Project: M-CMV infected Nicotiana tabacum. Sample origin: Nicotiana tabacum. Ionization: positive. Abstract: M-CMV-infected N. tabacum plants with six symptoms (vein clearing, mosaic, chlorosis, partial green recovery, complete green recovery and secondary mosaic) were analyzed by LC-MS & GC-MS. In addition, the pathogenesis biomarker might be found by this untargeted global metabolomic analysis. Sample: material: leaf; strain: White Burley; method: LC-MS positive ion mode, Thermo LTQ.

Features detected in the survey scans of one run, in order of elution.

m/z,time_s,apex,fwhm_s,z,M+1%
165.0,1,6.5e4,2,-,-
178.9,1,3.2e4,2,-,-
364.8,1,2.6e4,2,-,-
296.7,1,2.2e4,2,-,-
261.0,31,1.5e4,2,-,-
354.3,31,1.5e4,3,-,-
556.9,31,1.5e4,3,-,-
514.1,31,1.2e4,1,-,-
539.1,31,2.1e4,4,1,53
376.6,31,2.0e4,2,-,-
416.2,31,2.0e4,3,-,-
478.7,31,1.5e4,5,-,-
999.6,31,1.2e4,4,-,-
203.1,32,3.1e4,7,-,-
418.4,32,2.3e4,3,-,-
170.1,32,2.2e4,3,-,-
490.3,32,2.2e4,3,-,-
190.0,32,1.9e4,6,-,-
705.0,32,1.8e4,2,-,-
512.3,32,1.7e4,6,-,-
595.6,32,1.5e4,3,-,-
479.7,32,1.5e4,5,-,-
581.6,32,1.4e4,3,-,-
470.3,32,1.4e4,5,1,44
432.1,32,1.3e4,4,-,-
669.7,32,1.2e4,3,-,-
216.9,32,5.9e4,5,-,-
251.9,32,5.4e4,6,-,-
346.6,32,4.3e4,6,-,-
619.0,32,2.7e4,2,-,-
546.1,32,2.6e4,3,-,-
267.8,32,2.6e4,3,-,-
604.1,32,1.9e4,3,-,-
503.9,32,1.8e4,4,1,38
819.3,32,1.8e4,4,-,-
755.8,32,1.7e4,3,-,-
763.6,32,1.7e4,4,-,-
410.5,32,1.7e4,4,-,-
544.7,32,1.6e4,3,-,-
392.6,32,1.6e4,5,-,-
258.1,32,1.3e4,6,-,-
390.5,32,1.2e4,3,-,-
777.1,32,1.2e4,8,-,-
734.1,32,1.2e4,5,-,-
511.3,32,1.2e4,2,-,-
208.3,33,2.9e4,3,-,-
738.4,33,1.9e4,3,-,-
685.9,33,1.8e4,6,-,-
690.7,33,1.8e4,4,-,-
480.8,33,1.5e4,4,-,-
529.9,33,1.4e4,3,-,-
921.5,33,1.4e4,2,-,-
840.9,33,1.4e4,3,-,-
682.0,33,1.3e4,3,-,-
559.9,33,1.3e4,3,-,-
760.8,33,1.2e4,3,-,-
842.8,33,1.2e4,6,-,-
433.9,33,4.0e4,3,1,28
266.8,33,2.4e4,4,-,-
491.9,33,2.3e4,6,-,-
605.3,33,2.0e4,4,-,-
430.8,33,1.9e4,4,-,-
877.2,33,1.9e4,3,-,-
192.0,33,1.9e4,5,-,-
798.7,33,1.7e4,3,-,-
517.0,33,1.6e4,3,-,-
516.1,33,1.6e4,4,-,-
707.1,33,1.4e4,2,-,-
896.7,33,1.3e4,6,-,-
345.9,33,1.3e4,3,-,-
275.0,33,1.2e4,5,-,-
658.9,33,1.2e4,3,-,-
570.0,33,1.2e4,3,-,-
160.1,33,6.5e4,5,-,-
175.9,33,5.0e4,5,-,-
491.0,33,3.0e4,4,-,-
633.9,33,2.0e4,4,-,-
503.2,33,1.8e4,5,-,-
483.9,33,1.8e4,3,-,-
237.9,33,1.8e4,5,-,-
488.3,33,1.7e4,3,-,-
955.7,33,1.7e4,2,-,-
377.5,33,1.7e4,6,-,-
473.4,33,1.6e4,5,-,-
517.7,33,1.6e4,4,-,-
365.9,33,1.6e4,6,-,-
268.9,33,1.5e4,4,-,-
318.8,33,1.2e4,4,-,-
553.7,33,1.2e4,6,-,-
362.7,34,6.6e4,5,-,-
348.3,34,5.2e4,3,-,-
177.9,34,4.7e4,5,-,-
264.0,34,4.3e4,5,-,-
276.8,34,4.1e4,5,-,-
254.1,34,3.5e4,2,-,-
230.9,34,3.3e4,5,-,-
548.3,34,3.3e4,2,-,-
604.8,34,2.9e4,2,-,-
513.0,34,2.7e4,7,1,48
761.8,34,2.7e4,2,-,-
